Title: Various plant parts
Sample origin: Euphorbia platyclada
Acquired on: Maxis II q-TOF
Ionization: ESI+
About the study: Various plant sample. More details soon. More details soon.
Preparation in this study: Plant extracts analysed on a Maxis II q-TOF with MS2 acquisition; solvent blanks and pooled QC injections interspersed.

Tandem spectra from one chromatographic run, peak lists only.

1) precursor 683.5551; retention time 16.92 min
81.0693, 0.107
95.0863, 0.192
107.0812, 0.165
109.0990, 0.141
121.0978, 0.110
123.1169, 0.134
135.1129, 0.127
137.1321, 0.103
147.0414, 1.000
147.1145, 0.221
149.1288, 0.145
159.1165, 0.112
161.1320, 0.167
187.1467, 0.199
191.1770, 0.177
203.1758, 0.478
205.1946, 0.148
215.1789, 0.103
407.3510, 0.125
423.3602, 0.276
441.3675, 0.989
442.3804, 0.167

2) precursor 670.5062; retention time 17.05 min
91.0527, 0.107
109.0989, 0.048
119.0843, 0.157
147.0427, 0.548
147.0786, 1.000
148.0804, 0.061
191.1786, 0.048
407.3603, 0.067
441.3679, 0.081
635.4654, 0.067

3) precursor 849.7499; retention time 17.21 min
177.1623, 0.133
189.1618, 0.092
191.1777, 0.121
203.1775, 0.138
217.1931, 0.199
221.1879, 0.054
235.2033, 0.061
407.3639, 0.380
408.3661, 0.084
425.3751, 1.000
426.3778, 0.178

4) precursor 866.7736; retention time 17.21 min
177.1619, 0.075
189.1617, 0.067
191.1777, 0.066
203.1780, 0.091
217.1929, 0.114
407.3639, 0.304
408.3652, 0.043
425.3745, 1.000
426.3779, 0.185
442.3995, 0.139

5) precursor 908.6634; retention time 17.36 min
147.0422, 1.000
403.3318, 0.072
405.3452, 0.133
419.2764, 0.163
421.3404, 0.152
422.3408, 0.042
439.3579, 0.075

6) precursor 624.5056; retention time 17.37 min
121.0999, 0.049
135.1159, 0.040
147.1150, 0.071
149.1301, 0.042
165.1254, 0.106
179.1414, 0.149
205.1929, 0.047
277.2136, 0.170
313.2708, 0.174
351.2494, 0.125
423.3586, 1.000
424.3626, 0.166
441.3678, 0.336
442.3724, 0.057
589.4780, 0.315
590.4776, 0.059

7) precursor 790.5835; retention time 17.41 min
105.0698, 0.091
107.0848, 0.122
109.1030, 0.073
133.1012, 0.115
135.0800, 0.229
147.1142, 0.095
151.0737, 0.367
153.0893, 0.540
157.0988, 0.077
159.1163, 0.085
173.1307, 0.074
191.1061, 0.240
199.1469, 0.073
205.1247, 0.076
207.1004, 0.128
207.1372, 0.077
219.1365, 0.191
231.1347, 0.166
274.1484, 0.081
457.3623, 1.000
458.3669, 0.170
790.5781, 0.543

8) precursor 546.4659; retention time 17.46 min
95.0854, 0.020
105.0684, 0.020
122.0968, 0.055
147.0427, 0.362
148.0464, 0.090
177.1649, 0.019
546.4627, 1.000

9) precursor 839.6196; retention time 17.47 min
109.0996, 0.168
147.0424, 1.000
148.0460, 0.043
403.3324, 0.099
419.2743, 0.214
421.3449, 0.275
422.3506, 0.050
839.6180, 0.051

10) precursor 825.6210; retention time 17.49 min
147.0417, 0.185
148.0469, 0.053
306.1656, 0.049
334.1613, 0.414
352.1726, 1.000
353.1757, 0.146
406.3507, 0.066
419.2763, 0.048
464.2964, 0.254
465.2999, 0.042
576.4203, 0.057
636.4449, 0.074
825.6158, 0.079

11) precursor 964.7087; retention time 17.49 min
81.0701, 0.485
91.0568, 0.551
93.0689, 0.792
95.0843, 0.679
105.0682, 0.416
107.0847, 0.506
109.0989, 0.862
117.0689, 0.440
119.0841, 0.529
131.0841, 0.515
133.0983, 0.581
145.0990, 0.553
147.1165, 0.908
159.1146, 0.501
171.1146, 0.700
257.1887, 0.586
259.2027, 0.657
273.1821, 0.481
275.1970, 0.923
313.2729, 1.000
467.3730, 0.771
964.6951, 0.653

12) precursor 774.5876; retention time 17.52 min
81.0696, 0.115
95.0836, 0.094
107.0807, 0.062
133.1023, 0.067
145.1016, 0.065
149.1307, 0.074
163.1456, 0.069
191.1056, 0.063
201.1636, 0.069
203.1763, 0.062
285.2562, 0.071
303.2643, 0.147
379.3356, 0.210
381.3478, 0.723
382.3544, 0.095
397.3431, 1.000
398.3466, 0.219
425.3790, 0.102
457.3581, 0.100
625.5103, 0.151
705.6141, 0.133
706.6071, 0.072

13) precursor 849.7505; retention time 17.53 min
109.1000, 0.046
177.1622, 0.216
189.1623, 0.128
191.1777, 0.075
195.1723, 0.073
203.1775, 0.157
217.1935, 0.167
221.1878, 0.072
407.3650, 0.471
408.3658, 0.087
425.3751, 1.000
426.3776, 0.203

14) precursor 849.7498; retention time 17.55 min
109.0998, 0.063
149.1311, 0.041
161.1307, 0.040
163.1471, 0.043
177.1624, 0.212
189.1618, 0.163
191.1785, 0.082
195.1733, 0.048
203.1780, 0.169
217.1937, 0.199
221.1878, 0.076
257.2246, 0.040
407.3651, 0.522
408.3674, 0.118
425.3755, 1.000
426.3782, 0.209

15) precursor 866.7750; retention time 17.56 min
177.1620, 0.082
189.1625, 0.072
203.1776, 0.062
217.1938, 0.084
407.3636, 0.295
408.3700, 0.048
425.3754, 1.000
426.3783, 0.166
442.4017, 0.164
571.4680, 0.053

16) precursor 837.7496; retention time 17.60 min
95.0840, 0.055
109.1000, 0.042
123.1156, 0.083
137.1318, 0.087
177.1628, 0.088
191.1781, 0.140
203.1808, 0.088
205.1931, 0.176
207.1745, 0.043
219.2083, 0.102
231.2110, 0.052
247.2404, 0.070
275.2722, 0.040
395.3640, 0.369
396.3671, 0.061
413.3745, 1.000
414.3777, 0.138

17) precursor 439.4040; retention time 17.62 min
109.0988, 0.019
135.1161, 0.014
149.1294, 0.011
163.1433, 0.018
177.1623, 0.013
187.1532, 0.014
189.1622, 0.025
191.1748, 0.016
201.1610, 0.011
203.1768, 0.026
205.1921, 0.023
217.1577, 0.011
217.1939, 0.027
221.1937, 0.013
405.3413, 0.013
407.3630, 0.046
421.3460, 0.035
422.3439, 0.014
423.3582, 0.038
423.4175, 0.047
425.3748, 0.031
439.4009, 1.000

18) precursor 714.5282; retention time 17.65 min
95.0473, 0.049
119.0495, 0.044
123.0423, 0.060
147.0433, 1.000
147.0784, 0.162
148.0453, 0.043
163.0731, 0.110

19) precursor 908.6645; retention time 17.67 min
109.1007, 0.072
147.0426, 1.000
147.1135, 0.042
148.0468, 0.053
161.1309, 0.048
187.1470, 0.048
217.1934, 0.045
403.3309, 0.166
405.3497, 0.103
419.2748, 0.173
421.3444, 0.393
422.3443, 0.077
437.3398, 0.106
439.3524, 0.061
455.3513, 0.099

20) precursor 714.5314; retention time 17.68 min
91.0539, 0.041
95.0486, 0.055
119.0474, 0.040
119.0846, 0.040
123.0431, 0.098
147.0434, 1.000
147.0782, 0.242
148.0459, 0.050
163.0732, 0.179
165.0539, 0.044

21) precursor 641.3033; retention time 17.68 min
95.0848, 0.195
109.1010, 0.307
123.1161, 0.170
149.1309, 0.126
179.0713, 0.383
180.0733, 0.146
191.1763, 0.204
197.0796, 0.893
201.1446, 0.245
205.1939, 0.234
211.0580, 0.610
215.0853, 0.179
217.1923, 0.170
219.2123, 0.177
229.1987, 0.263
267.2682, 0.522
313.2741, 0.138
340.0058, 0.373
408.3656, 0.153
409.3810, 1.000
410.3762, 0.167
423.3589, 0.226

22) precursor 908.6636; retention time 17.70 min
109.1000, 0.101
147.0431, 1.000
148.0461, 0.046
161.1306, 0.041
187.1452, 0.041
403.3341, 0.199
405.3493, 0.105
419.2753, 0.198
421.3439, 0.374
422.3419, 0.060
437.3377, 0.087
455.3509, 0.111

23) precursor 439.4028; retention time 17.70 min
109.1000, 0.015
123.1150, 0.013
135.1157, 0.010
137.1292, 0.012
161.1314, 0.009
163.1450, 0.016
187.1471, 0.017
189.1617, 0.026
191.1795, 0.017
201.1599, 0.017
203.1768, 0.013
205.1557, 0.023
205.1902, 0.025
217.1976, 0.017
219.1758, 0.011
221.1989, 0.023
399.3547, 0.014
421.3396, 0.031
422.3445, 0.011
423.3633, 0.047
423.4074, 0.032
439.4005, 1.000

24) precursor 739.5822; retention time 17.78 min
290.1419, 0.052
308.1465, 1.000
309.1525, 0.091
326.1602, 0.105
420.2693, 0.065
438.2822, 0.105
550.4092, 0.223
551.4058, 0.045

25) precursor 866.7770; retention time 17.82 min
177.1624, 0.060
189.1620, 0.056
195.1729, 0.054
203.1782, 0.099
407.3648, 0.251
408.3675, 0.048
425.3759, 1.000
426.3793, 0.208
442.4014, 0.203

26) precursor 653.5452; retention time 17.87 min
190.1212, 0.049
192.1375, 0.089
264.1225, 1.000
265.1247, 0.087
282.1323, 0.608
283.1379, 0.049
394.2571, 0.145

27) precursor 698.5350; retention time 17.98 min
91.0531, 0.097
119.0855, 0.196
147.0438, 0.557
147.0802, 1.000
148.0849, 0.051
663.5021, 0.056

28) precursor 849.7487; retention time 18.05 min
163.1476, 0.183
177.1635, 0.157
195.1741, 0.040
203.1776, 0.050
205.1968, 0.052
231.2108, 0.137
245.2255, 0.068
299.2695, 0.089
407.3640, 0.339
408.3690, 0.061
425.3761, 1.000
426.3799, 0.194

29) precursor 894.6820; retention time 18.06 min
109.0995, 0.077
147.0427, 1.000
148.0461, 0.061
191.1760, 0.052
217.1911, 0.047
407.3636, 0.175
408.3638, 0.042
419.2748, 0.396
420.2776, 0.081
441.3654, 0.059

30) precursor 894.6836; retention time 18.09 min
109.1011, 0.079
147.0444, 1.000
148.0471, 0.058
191.1796, 0.061
401.2688, 0.047
407.3680, 0.188
419.2793, 0.497
420.2825, 0.090

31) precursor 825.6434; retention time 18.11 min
109.0997, 0.074
147.0434, 1.000
407.3654, 0.182
413.3763, 0.715
414.3799, 0.079
419.2777, 0.184

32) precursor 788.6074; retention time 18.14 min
109.1002, 0.068
133.1013, 0.056
135.1157, 0.068
147.0411, 0.051
159.1149, 0.042
203.1720, 0.041
215.1750, 0.049
217.1908, 0.041
299.2698, 0.079
317.2820, 0.118
393.3474, 0.152
394.3600, 0.042
395.3628, 0.685
395.4227, 0.047
396.3671, 0.103
411.3603, 1.000
412.3635, 0.233

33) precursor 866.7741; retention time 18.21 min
109.1006, 0.053
163.1452, 0.054
205.1578, 0.144
205.1931, 0.083
207.1729, 0.062
219.2089, 0.396
407.3630, 0.048
425.3747, 1.000
426.3776, 0.153
442.4006, 0.262
443.4010, 0.043
571.4647, 0.055

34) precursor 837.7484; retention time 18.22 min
109.0994, 0.097
123.1165, 0.093
149.1307, 0.061
163.1444, 0.076
167.1391, 0.060
177.1620, 0.087
191.1776, 0.119
195.1711, 0.180
203.1776, 0.084
205.1916, 0.337
207.1702, 0.276
217.1964, 0.061
219.2074, 0.265
221.1883, 0.060
231.2082, 0.059
245.2237, 0.079
355.3331, 0.069
369.3458, 0.141
395.3620, 0.164
413.3736, 1.000
414.3755, 0.149
425.3734, 0.386

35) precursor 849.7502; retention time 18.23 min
95.0838, 0.052
109.0997, 0.093
123.1144, 0.043
149.1302, 0.044
163.1458, 0.086
205.1550, 0.181
205.1911, 0.159
207.1717, 0.077
219.2070, 0.401
220.2119, 0.042
407.3627, 0.094
425.3747, 1.000
426.3767, 0.208
427.3861, 0.084

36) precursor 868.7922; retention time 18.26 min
191.1783, 0.042
205.1588, 0.075
205.1942, 0.099
219.2103, 0.235
407.3716, 0.041
409.3831, 0.049
425.3770, 0.519
426.3810, 0.131
427.3936, 1.000
428.3957, 0.230
442.4037, 0.184
443.4094, 0.052
444.4200, 0.233
445.4222, 0.046

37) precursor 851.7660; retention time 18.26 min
95.0853, 0.066
109.1009, 0.088
123.1163, 0.051
149.1333, 0.043
163.1481, 0.073
191.1790, 0.153
203.1796, 0.043
205.1584, 0.096
205.1955, 0.212
207.1740, 0.067
217.1954, 0.040
219.2105, 0.363
220.2127, 0.044
233.2263, 0.048
407.3676, 0.065
409.3824, 0.134
425.3773, 0.583
426.3797, 0.112
427.3940, 1.000
428.3954, 0.190

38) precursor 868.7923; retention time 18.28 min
191.1806, 0.053
205.1584, 0.078
205.1950, 0.086
219.2117, 0.233
407.3692, 0.046
409.3797, 0.061
425.3783, 0.518
426.3852, 0.100
427.3949, 1.000
428.3968, 0.226
442.4066, 0.139
444.4202, 0.191
445.4233, 0.045

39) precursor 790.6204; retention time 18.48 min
81.0708, 0.069
95.0828, 0.045
109.0978, 0.045
135.1150, 0.050
145.0971, 0.054
157.0955, 0.049
275.2683, 0.046
299.2683, 0.054
317.2805, 0.156
393.3435, 0.189
394.3520, 0.043
395.3611, 0.815
396.3690, 0.150
411.3570, 1.000
412.3622, 0.215

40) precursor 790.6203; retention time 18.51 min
145.0995, 0.051
157.1012, 0.043
275.2726, 0.040
299.2716, 0.065
317.2819, 0.145
383.3683, 0.052
393.3506, 0.200
395.3661, 0.736
396.3689, 0.162
411.3605, 1.000
412.3629, 0.195

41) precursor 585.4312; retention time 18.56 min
109.0997, 0.063
121.0994, 0.052
123.1159, 0.059
149.1299, 0.065
161.1294, 0.115
163.0727, 0.143
173.1313, 0.060
175.1459, 0.259
181.0834, 0.062
187.1478, 0.044
199.1448, 0.148
201.1617, 0.072
205.1949, 0.113
213.1630, 0.084
227.1760, 0.048
241.1916, 0.046
245.2238, 0.118
253.1932, 0.042
355.2217, 0.106
405.3482, 1.000
406.3521, 0.197
585.4270, 0.108

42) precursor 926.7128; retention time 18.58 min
95.0848, 0.041
109.0972, 0.132
135.1087, 0.054
139.1108, 0.054
147.0400, 0.057
161.1336, 0.044
165.1230, 0.056
177.1573, 0.065
191.1759, 0.067
203.1744, 0.054
205.1961, 0.050
241.1500, 0.047
299.2784, 0.039
313.2724, 0.057
407.3626, 0.093
437.3247, 0.092
438.3306, 0.053
439.3536, 0.082
441.3634, 0.065
453.3382, 0.050
469.3202, 0.038
926.6989, 1.000

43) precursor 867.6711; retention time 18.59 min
300.1469, 0.051
362.1547, 0.794
363.1591, 0.059
380.1649, 1.000
381.1755, 0.133
418.2126, 0.044
425.3750, 0.326
426.3741, 0.160
436.2245, 0.831
437.2283, 0.097
454.2405, 0.044
492.2877, 0.198
548.3513, 0.120
549.3491, 0.055
566.3599, 0.106
571.4695, 0.094
572.4678, 0.081
595.4487, 0.061
596.4679, 0.064
604.4209, 0.060
678.4869, 0.254
679.4908, 0.087

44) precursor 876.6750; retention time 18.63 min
147.0423, 0.708
177.1625, 0.055
191.1750, 0.044
203.1783, 0.210
233.1874, 0.116
251.1953, 0.047
419.2734, 0.226
423.3563, 0.143
441.3681, 1.000
442.3714, 0.180
876.6648, 0.077

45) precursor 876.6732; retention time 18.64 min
147.0429, 0.612
177.1626, 0.058
191.1783, 0.061
203.1782, 0.186
233.1871, 0.127
251.1992, 0.076
419.2748, 0.272
420.2768, 0.051
423.3571, 0.108
441.3695, 1.000
442.3708, 0.170
876.6661, 0.080

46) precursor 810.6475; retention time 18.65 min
149.1319, 0.056
503.3662, 0.230
504.3697, 0.041
507.4007, 1.000
508.4037, 0.211
519.3620, 0.136
547.4684, 0.233
563.4646, 0.087
810.6429, 0.079

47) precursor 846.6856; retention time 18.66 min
123.1139, 0.043
147.0426, 1.000
148.0459, 0.081
167.0530, 0.047
221.0816, 0.113
225.0394, 0.049
239.0923, 0.410
240.0956, 0.047
295.1009, 0.272
296.1009, 0.052
299.0584, 0.072
313.1119, 0.040
369.1225, 0.174
370.1173, 0.057

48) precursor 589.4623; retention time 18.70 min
107.0481, 0.086
109.1007, 0.105
121.0996, 0.086
147.0421, 0.304
148.0468, 0.084
149.0949, 0.222
149.1324, 0.095
163.1472, 0.064
173.1332, 0.060
189.1603, 0.121
191.1774, 1.000
192.1825, 0.079
201.1619, 0.109
203.1788, 0.104
215.1764, 0.094
217.1887, 0.083
219.1737, 0.101
233.1885, 0.081
405.3517, 0.140
423.3592, 0.486
424.3618, 0.070
589.4545, 0.177

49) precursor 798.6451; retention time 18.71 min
81.0701, 0.077
123.1173, 0.040
147.0436, 0.048
442.3837, 0.046
491.3692, 0.264
492.3747, 0.065
495.3994, 1.000
496.3965, 0.155
507.3603, 0.181
508.3784, 0.062
547.4688, 0.283
563.4667, 0.191
564.4632, 0.047
677.5312, 0.051

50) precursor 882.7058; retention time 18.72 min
81.0691, 0.128
95.0854, 0.195
109.1000, 0.155
135.1163, 0.171
147.1150, 0.131
237.2199, 0.161
251.1990, 0.199
311.2530, 0.227
477.3543, 0.117
491.3726, 0.380
493.3856, 0.601
494.3896, 0.121
505.3894, 0.127
507.3627, 0.271
543.4337, 0.269
545.4535, 0.520
559.4323, 0.358
561.4488, 0.416
797.6581, 0.314
798.6583, 0.133
813.6523, 0.143
882.7033, 1.000

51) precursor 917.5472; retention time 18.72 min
147.0446, 0.055
149.1251, 0.014
163.1464, 0.013
381.3035, 0.015
423.2747, 0.013
423.3635, 0.013
439.3555, 0.015
441.3510, 0.012
474.2030, 0.018
529.2134, 0.012
533.2061, 0.040
534.2270, 0.092
535.2195, 0.029
562.2610, 0.022
589.2451, 0.064
607.2669, 0.016
619.2531, 0.018
620.2596, 0.115
621.2693, 0.037
899.5333, 0.019
900.5422, 0.016
917.5430, 1.000

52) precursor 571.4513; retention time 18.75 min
109.1008, 0.044
121.0988, 0.041
123.1168, 0.057
149.0967, 0.070
149.1313, 0.043
161.1318, 0.073
173.1319, 0.076
175.1472, 0.268
187.1465, 0.061
199.1467, 0.115
201.1630, 0.082
205.1942, 0.107
213.1610, 0.092
219.2080, 0.041
227.1778, 0.043
245.2241, 0.100
341.2443, 0.116
405.3495, 1.000
406.3526, 0.178
571.4487, 0.191

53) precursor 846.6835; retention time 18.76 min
119.0490, 0.053
123.1168, 0.041
147.0434, 1.000
148.0477, 0.109
149.0474, 0.041
221.0848, 0.092
239.0936, 0.196
295.1018, 0.156
369.1177, 0.108

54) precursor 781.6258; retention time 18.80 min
169.0480, 0.068
246.1451, 0.083
290.1409, 0.108
292.1516, 0.046
318.1309, 0.071
336.1429, 1.000
336.1932, 0.041
337.1433, 0.096
354.1550, 0.137
392.2050, 0.406
393.2091, 0.068
410.2181, 0.272
448.2707, 0.057
466.2773, 0.101
522.3404, 0.218
578.3997, 0.073
634.4646, 0.084

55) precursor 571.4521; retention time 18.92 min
95.0862, 0.069
109.0639, 0.069
109.1005, 0.081
123.1163, 0.083
127.0753, 0.457
137.1296, 0.066
145.0858, 0.465
149.0966, 0.078
161.1315, 0.104
173.1308, 0.066
175.1481, 0.298
199.1482, 0.138
203.1789, 0.086
205.1963, 0.156
229.1947, 0.106
245.2255, 0.139
341.2460, 0.117
405.3503, 1.000
406.3547, 0.168
409.3817, 0.414
410.3862, 0.184
571.4514, 0.220

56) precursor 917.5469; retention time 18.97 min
95.0873, 0.063
109.1007, 0.041
137.0966, 0.040
147.0426, 0.219
201.1623, 0.042
405.3491, 0.056
439.3584, 0.040
443.3499, 0.044
529.2225, 0.068
589.2429, 1.000
589.3354, 0.047
590.2360, 0.227
590.2818, 0.074
675.2827, 0.157
883.5439, 0.056
917.5419, 0.725

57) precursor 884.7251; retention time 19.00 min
95.0853, 0.235
109.0990, 0.245
121.0998, 0.112
123.1165, 0.162
163.1459, 0.132
251.2005, 0.509
261.2206, 0.156
277.2139, 0.174
309.2453, 0.121
313.2757, 0.208
325.2359, 0.250
479.4130, 0.137
481.3945, 0.212
495.4039, 0.729
496.4095, 0.115
507.3700, 0.291
547.4687, 0.698
559.4321, 0.242
563.4631, 1.000
564.4791, 0.243
581.4706, 0.272
884.7177, 0.416

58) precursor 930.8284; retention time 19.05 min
191.1796, 0.054
205.1945, 0.109
207.1739, 0.095
219.2105, 0.096
407.3674, 0.071
425.3779, 1.000
425.4370, 0.045
426.3819, 0.198

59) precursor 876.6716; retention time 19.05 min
147.0443, 0.567
177.0526, 0.063
189.1620, 0.048
419.2785, 0.130
423.3639, 0.052
441.3728, 1.000
442.3785, 0.193
859.6579, 0.045

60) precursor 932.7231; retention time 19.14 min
95.0838, 0.531
109.0998, 0.684
119.0836, 0.607
121.1008, 0.442
131.0847, 0.577
133.0998, 0.794
135.1158, 0.382
147.1156, 0.646
159.1167, 0.471
161.1313, 0.449
173.1296, 0.514
257.1909, 0.381
259.2039, 0.881
275.1982, 1.000
313.2743, 0.654
425.3754, 0.969
426.3792, 0.838
507.3971, 0.665
571.4696, 0.385
587.4655, 0.529
932.7114, 0.478
932.7330, 0.417

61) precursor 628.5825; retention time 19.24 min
81.0714, 0.319
95.0857, 0.282
109.1006, 0.705
121.1006, 0.232
123.1168, 0.564
135.1142, 0.208
137.1307, 0.219
147.1164, 0.204
153.0898, 0.154
155.1044, 0.284
169.1221, 0.225
173.1210, 0.159
191.1829, 0.234
243.2141, 0.189
261.2195, 0.625
277.2121, 0.286
279.2295, 0.697
409.3756, 0.288
410.3844, 0.159
559.5428, 1.000
560.5425, 0.220
577.5566, 0.344

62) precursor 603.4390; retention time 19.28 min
109.0996, 0.210
123.1159, 0.199
137.1333, 0.134
147.1136, 0.126
149.1280, 0.130
163.0733, 0.140
177.1636, 0.134
179.1806, 0.295
193.1551, 0.184
201.1644, 0.147
203.1806, 0.174
205.1926, 0.222
217.1953, 0.272
219.1734, 0.134
227.1813, 0.148
231.1759, 0.343
235.2014, 0.130
245.1892, 0.170
271.2030, 0.137
405.3487, 0.531
423.3577, 1.000
424.3611, 0.218

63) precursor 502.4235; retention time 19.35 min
207.0996, 0.073
219.0985, 0.424
220.1013, 0.045
485.3916, 1.000
486.3961, 0.197
